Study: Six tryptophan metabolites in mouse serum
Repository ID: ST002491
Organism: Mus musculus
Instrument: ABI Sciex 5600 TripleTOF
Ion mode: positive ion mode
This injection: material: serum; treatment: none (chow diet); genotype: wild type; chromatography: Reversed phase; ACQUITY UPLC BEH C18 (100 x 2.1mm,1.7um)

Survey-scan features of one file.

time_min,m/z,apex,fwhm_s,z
18.09,732.6029,1.1e3,21,-
18.09,872.5600,1.0e3,28,-
18.09,862.6308,1.0e3,41,-
18.09,197.1532,9.3e2,10,-
18.09,325.2101,9.2e2,10,-
18.09,835.0318,9.1e2,21,-
18.09,179.1427,8.8e2,10,-
18.09,880.4743,8.8e2,21,-
18.09,341.1616,8.7e2,13,-
18.09,797.5835,8.3e2,41,-
18.09,199.1688,8.0e2,10,-
18.09,207.1750,7.7e2,13,-
18.09,171.1369,7.5e2,8,-
18.09,720.5531,7.2e2,57,-
18.09,840.6388,6.7e2,10,-
18.09,864.6450,6.5e2,10,-
18.09,838.5585,6.4e2,13,-
18.09,374.9328,6.1e2,13,-
18.09,183.1371,5.9e2,10,-
18.09,628.4305,5.8e2,10,-
18.09,888.4992,5.5e2,28,-
18.09,426.9973,5.3e2,21,-
18.09,575.5022,5.3e2,16,-
18.09,493.3846,4.9e2,52,-
18.13,848.6479,1.3e3,18,-
18.13,185.1526,1.2e3,13,-
18.13,769.5846,1.1e3,39,-
18.13,816.8232,1.1e3,18,-
18.13,754.5613,1.0e3,16,-
18.13,826.5931,1.0e3,16,-
18.13,743.5740,9.1e2,28,-
18.13,866.5853,8.8e2,21,-
18.13,797.5318,7.7e2,16,-
18.13,871.8816,7.7e2,28,-
18.13,925.7033,7.6e2,28,-
18.13,397.1816,7.4e2,41,-
18.13,352.1683,6.8e2,18,-
18.13,577.5151,6.6e2,23,-
18.13,322.2742,5.6e2,10,-
18.13,175.1472,4.6e2,10,-
18.13,335.1275,4.5e2,28,-
18.13,872.9385,4.4e2,21,-
18.17,867.6431,1.2e3,34,-
18.17,796.7570,7.8e2,34,-
18.17,795.6002,7.4e2,26,-
18.17,906.4834,7.4e2,31,-
18.17,443.3321,7.4e2,83,-
18.17,688.5524,5.8e2,34,-
18.17,878.5529,5.3e2,28,-
18.22,876.5539,1.2e3,26,-
18.22,768.5766,1.2e3,52,-
18.22,827.6027,8.9e2,21,-
18.22,540.4437,5.9e2,21,-
18.22,446.3708,5.1e2,62,-
18.22,766.6485,3.9e2,54,-
18.26,874.5742,1.1e3,39,-
18.26,870.5910,8.6e2,39,-
18.26,896.5628,6.9e2,41,-
18.26,719.5706,5.1e2,23,-
18.26,739.5031,4.3e2,34,-
18.30,812.0302,8.9e2,21,-
18.30,496.4189,4.8e2,23,-
18.30,502.3799,4.5e2,23,-
18.35,841.3357,1.0e3,18,-
18.35,892.8769,7.8e2,8,-
18.35,458.3511,7.4e2,16,-
18.35,319.1599,7.1e2,142,-
18.35,243.8831,3.0e2,10,-
18.39,848.5679,1.1e3,16,-
18.39,858.5968,1.1e3,28,-
18.39,772.5547,9.9e2,21,-
18.39,849.5587,8.2e2,10,-
18.39,864.5754,8.1e2,18,-
18.39,413.3198,8.0e2,21,-
18.39,868.6995,7.3e2,31,-
18.43,504.3426,9.1e2,54,-
18.43,836.0244,5.4e2,18,-
18.43,769.5943,5.1e2,21,-
18.43,415.2742,4.9e2,18,-
18.43,426.9992,4.4e2,16,-
18.48,807.0693,7.7e2,28,-
18.48,805.6242,6.4e2,52,-
18.48,781.0519,6.3e2,16,-
18.52,929.4793,8.4e2,57,-
18.52,826.0461,8.1e2,26,-
18.52,825.5823,5.9e2,16,-
18.52,423.7690,5.2e2,23,-
18.52,506.3588,3.8e2,21,-
18.52,892.5952,3.4e2,18,-
18.56,839.6279,1.3e3,23,-
18.56,788.5178,9.4e2,16,-
18.56,387.1627,7.7e2,34,-
18.56,838.5566,7.3e2,18,-
18.56,709.5178,7.3e2,26,-
18.56,813.0305,5.7e2,23,2
18.56,908.4944,5.3e2,18,-
18.56,353.1589,4.5e2,31,-
18.61,768.5463,9.5e2,44,-
18.61,431.2530,4.5e2,16,-
18.65,798.5581,1.1e3,57,-
18.65,413.3246,9.3e2,16,-
18.65,433.7440,5.3e2,18,-
18.65,837.5368,5.2e2,28,-
18.65,98.9609,4.3e2,49,-
18.69,795.5683,1.3e3,36,-
18.69,740.5144,1.3e3,28,-
18.69,432.7477,1.2e3,57,-
18.69,664.4497,1.1e3,26,-
18.69,815.5652,8.9e2,36,-
18.69,398.3393,6.8e2,44,-
18.69,848.6533,6.0e2,26,-
18.69,852.5258,5.6e2,26,-
18.69,525.3719,3.3e2,21,-
18.69,108.0801,3.2e2,39,-
18.74,811.5251,1.2e3,36,2
18.74,764.5490,1.2e3,31,-
18.74,772.5425,1.0e3,28,-
18.74,757.1496,9.3e2,23,-
18.74,385.1663,9.2e2,39,-
18.74,797.5836,8.8e2,31,-
18.74,834.5305,8.7e2,49,-
18.74,824.0274,7.4e2,44,-
18.74,420.7523,7.1e2,54,-
18.74,804.0293,6.8e2,52,-
18.74,860.4973,6.1e2,16,-
18.74,812.5970,5.9e2,21,-
18.74,84.9942,4.4e2,127,-
18.74,386.1678,4.1e2,16,-
18.74,786.6449,3.6e2,21,-
18.74,763.5049,3.3e2,28,-
18.78,816.8150,6.8e2,70,-
18.78,441.2079,6.5e2,26,-
18.78,777.5430,5.4e2,13,-
18.78,524.3728,4.8e2,21,-
18.82,835.5153,9.3e2,23,-
18.82,796.5409,8.0e2,54,-
18.82,836.5309,7.5e2,44,-
18.82,604.2935,6.9e2,39,-
18.82,410.7568,6.0e2,21,-
18.82,430.7468,5.8e2,49,-
18.82,398.8404,4.0e2,49,-
18.82,610.8943,3.8e2,18,-
18.82,430.3776,3.0e2,31,-
18.86,621.2989,1.3e3,36,-
18.86,764.5123,1.1e3,26,-
18.86,802.0403,9.5e2,26,-
18.86,816.5462,9.3e2,18,-
18.86,868.7021,7.4e2,18,-
18.86,871.8841,6.1e2,23,-
18.86,799.5274,5.2e2,34,-
18.86,817.0570,3.7e2,23,-
18.91,827.5982,7.9e2,23,-
18.91,804.9963,7.8e2,23,-
18.91,786.5176,7.7e2,41,-
18.91,742.5277,7.1e2,28,-
18.95,810.5210,1.3e3,34,-
18.95,825.5398,1.2e3,31,-
18.95,408.2480,1.2e3,16,2
18.95,429.3720,1.1e3,36,-
18.95,816.6350,9.3e2,23,-
18.95,741.5168,7.9e2,23,-
18.95,886.5029,7.9e2,28,1
18.95,409.7500,7.9e2,26,-
18.95,858.5758,7.5e2,21,-
18.95,778.0386,7.4e2,23,-
18.95,720.5548,7.3e2,21,-
18.95,742.5666,6.9e2,16,-
18.95,413.7865,6.8e2,23,-
18.95,930.4740,6.7e2,8,-
18.95,774.5627,6.4e2,18,-
18.95,399.7653,5.3e2,23,-
18.95,865.5930,5.2e2,54,-
18.95,791.0446,5.0e2,26,-
18.95,353.1540,4.6e2,34,-
18.95,809.0335,4.1e2,23,-
18.99,791.6215,1.3e3,41,-
18.99,829.0566,1.3e3,41,-
18.99,759.6422,1.2e3,13,-
18.99,840.5699,1.2e3,31,-
18.99,778.0492,9.6e2,21,-
18.99,860.4872,8.6e2,23,-
18.99,803.0461,8.3e2,31,-
18.99,716.5550,8.1e2,34,-
18.99,754.5400,7.6e2,23,-
18.99,790.6751,5.4e2,26,-
18.99,411.2613,5.0e2,18,-
18.99,835.6626,2.9e2,16,-
19.04,823.5661,1.1e3,23,-
19.04,733.5555,1.1e3,21,-
19.04,812.5290,1.0e3,18,-
19.04,804.0187,1.0e3,18,-
19.04,800.5288,9.0e2,31,-
19.04,892.8630,8.5e2,16,-
19.04,826.0526,7.4e2,21,-
19.04,866.5211,6.6e2,10,-
19.04,878.5673,5.5e2,23,-
19.04,60.0441,4.1e2,73,-
19.04,420.2488,2.9e2,13,-
19.08,880.4738,1.3e3,39,-
19.08,838.5031,1.2e3,16,-
